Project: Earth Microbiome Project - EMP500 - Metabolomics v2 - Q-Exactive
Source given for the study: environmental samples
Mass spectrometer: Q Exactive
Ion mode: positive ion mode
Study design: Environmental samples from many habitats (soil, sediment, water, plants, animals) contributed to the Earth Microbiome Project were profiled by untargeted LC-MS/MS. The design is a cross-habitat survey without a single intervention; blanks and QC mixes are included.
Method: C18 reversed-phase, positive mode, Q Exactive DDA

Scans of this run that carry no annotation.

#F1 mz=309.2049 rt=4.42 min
309.203:100 291.195:12 151.111:8 99.080:6 95.085:6 93.070:6 71.086:6 273.184:5 123.080:5 149.057:5 107.085:4 81.070:4 183.099:4 125.096:4 135.080:4 277.086:4 99.044:4 237.164:4 133.101:3 109.101:3 119.085:3 153.091:3

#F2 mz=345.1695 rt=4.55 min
345.167:100 143.086:47 131.085:44 81.070:39 107.086:38 83.049:37 145.101:34 95.085:34 105.070:32 109.065:31 313.106:31 155.085:30 169.101:30 159.117:29 197.096:29 93.070:29 235.149:28 137.059:26 157.101:26 119.085:25 133.101:23 191.070:23

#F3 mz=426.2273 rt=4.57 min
370.165:100 109.101:92 426.223:81 279.174:54 295.193:31 380.221:23 408.218:22 290.102:22 253.145:22 251.143:21 316.118:21 237.127:20 60.056:20 67.054:17 324.160:17 69.070:15 239.128:14 81.070:14 188.092:13 93.070:13 224.108:12 240.138:12

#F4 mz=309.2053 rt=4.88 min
309.203:100 291.195:29 95.085:21 93.070:18 69.070:18 107.085:17 81.070:14 109.101:14 119.086:14 133.101:13 121.101:12 147.117:12 125.096:12 123.080:12 273.185:12 105.070:11 193.122:11 109.065:10 135.116:10 99.080:10 71.086:10 135.080:10

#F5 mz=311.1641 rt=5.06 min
131.085:100 311.161:83 265.158:48 99.044:36 283.169:36 105.070:33 255.174:32 181.101:25 237.164:24 159.080:22 143.085:18 293.153:15 187.075:15 145.101:13 93.070:13 95.085:13 123.080:12 125.096:12 81.070:12 195.117:12 107.085:12 157.101:12

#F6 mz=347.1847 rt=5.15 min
347.182:100 329.174:49 311.164:36 283.169:36 189.127:32 81.070:31 159.080:30 131.085:30 107.086:30 93.070:27 95.085:24 205.085:24 145.101:23 133.101:22 119.085:22 163.112:21 159.117:21 105.070:19 149.096:19 255.174:19 177.091:19 109.101:18

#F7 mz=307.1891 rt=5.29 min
307.188:100 153.091:55 147.117:54 93.070:53 135.080:48 107.085:39 289.216:35 127.112:33 189.127:27 119.085:26 83.086:25 207.138:24 133.101:23 95.085:23 145.101:22 289.179:21 109.101:20 81.070:20 99.080:19 161.133:18 151.112:18 149.096:18

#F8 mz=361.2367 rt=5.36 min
361.235:100 127.112:18 107.085:17 95.085:14 149.132:14 155.106:13 93.070:13 109.101:12 81.070:11 121.101:11 99.044:10 147.117:10 133.101:10 71.049:10 69.070:10 125.096:9 105.070:9 119.086:9 131.085:8 145.101:8 135.117:7 109.065:7

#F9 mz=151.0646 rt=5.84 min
151.065:100 107.039:40 105.034:26 106.037:21 95.049:2 93.070:2 96.052:1

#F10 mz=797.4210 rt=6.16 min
421.196:100 104.992:44 339.193:25 183.117:24 361.175:23 265.098:14 377.221:6 321.161:5 420.183:4 419.182:4 155.085:3 422.200:2

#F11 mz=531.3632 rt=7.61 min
531.367:100 233.115:64 321.240:33 319.224:22 235.130:11 81.070:4 329.247:3 261.147:3 415.281:3 389.263:3 405.753:2 57.070:2 107.086:2 321.203:2 277.716:2 135.038:2 128.996:2 93.070:2 123.041:2 95.085:2 105.070:2 187.963:2

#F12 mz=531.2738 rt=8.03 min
119.085:100 133.065:11 321.240:7 95.085:3 93.070:3 233.114:3 107.086:3 235.130:3

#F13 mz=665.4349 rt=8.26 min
665.437:100 477.332:16 211.093:15 109.101:12 121.101:9 95.086:9 67.055:8 93.070:8 159.117:6 133.101:6 443.033:6 81.070:6 233.988:6 127.952:6 396.954:5 371.850:5 119.085:5 97.102:5 51.903:5

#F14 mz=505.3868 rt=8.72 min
223.130:100 249.110:12

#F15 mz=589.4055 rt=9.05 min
333.167:100 589.406:48 233.115:12 307.191:7 433.328:6 184.080:5 152.947:5 315.155:5 109.101:5 57.070:5

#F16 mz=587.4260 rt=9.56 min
317.172:100 305.172:23 587.426:20 505.122:9 331.189:8 144.925:7 119.859:6 58.059:6

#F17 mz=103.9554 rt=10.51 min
62.929:100 102.063:7 85.997:6

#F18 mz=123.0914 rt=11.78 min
123.091:100 82.065:2 72.938:1 83.061:1 64.928:1 90.948:1 67.055:1 95.086:1

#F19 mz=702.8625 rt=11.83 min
226.951:100 158.964:62 90.977:62 362.926:12 294.939:4 430.912:2

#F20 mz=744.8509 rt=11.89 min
200.952:100 64.978:46 336.927:24 158.964:9 226.951:8 334.890:7 464.812:6 404.913:6 269.938:6 275.075:6 58.997:5

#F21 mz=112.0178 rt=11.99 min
70.942:100 88.952:60 89.002:42 98.007:23 106.963:16 71.940:5 88.004:4 97.009:3

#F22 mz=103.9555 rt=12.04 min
97.008:100 62.929:66 78.997:17 60.987:7 99.003:6 58.066:2

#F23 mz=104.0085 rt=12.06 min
97.008:100 62.929:51 78.997:15 99.003:6 60.987:5 58.066:2

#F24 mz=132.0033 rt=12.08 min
72.937:100 122.019:65 113.964:60 90.948:59 62.929:39 121.966:35 99.003:30 88.004:30 90.903:24 97.009:20 108.958:17 89.002:10 98.007:8 115.964:6 73.029:5 103.955:3 108.914:3 60.081:2 100.024:2

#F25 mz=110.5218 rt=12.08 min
87.004:100 77.999:11 88.004:11 96.009:8 72.937:5 97.009:5 90.948:4 68.935:3

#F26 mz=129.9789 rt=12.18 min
87.004:100 113.964:29 88.953:23 97.008:21 70.942:13 96.009:11 125.961:9 111.968:9 77.999:8 107.950:7 106.963:7 120.024:6 129.979:5 71.929:5 86.006:5 118.967:4 89.940:4 78.997:3 72.937:2 124.973:2 90.948:2

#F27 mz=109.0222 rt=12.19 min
67.935:100 87.004:20 86.006:15 72.937:5 68.943:5 85.945:4 103.956:4 90.948:3 67.054:3 51.940:3 68.935:2

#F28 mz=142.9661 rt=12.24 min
120.024:100 142.967:60 114.965:35 72.937:35 132.976:29 97.008:26 113.963:22 90.948:19 118.967:17 119.951:16 73.938:16 116.972:13 91.948:12 56.943:10 84.960:9 102.013:9 131.974:8 115.964:7 71.049:6 83.930:6 78.997:6 114.115:6

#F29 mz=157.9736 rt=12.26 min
125.002:100 97.008:46 106.992:39 78.997:7 134.972:5 146.962:5 55.935:5 129.979:4 111.969:4 112.112:3 116.961:3 130.008:3 115.964:3 147.990:2 77.970:2
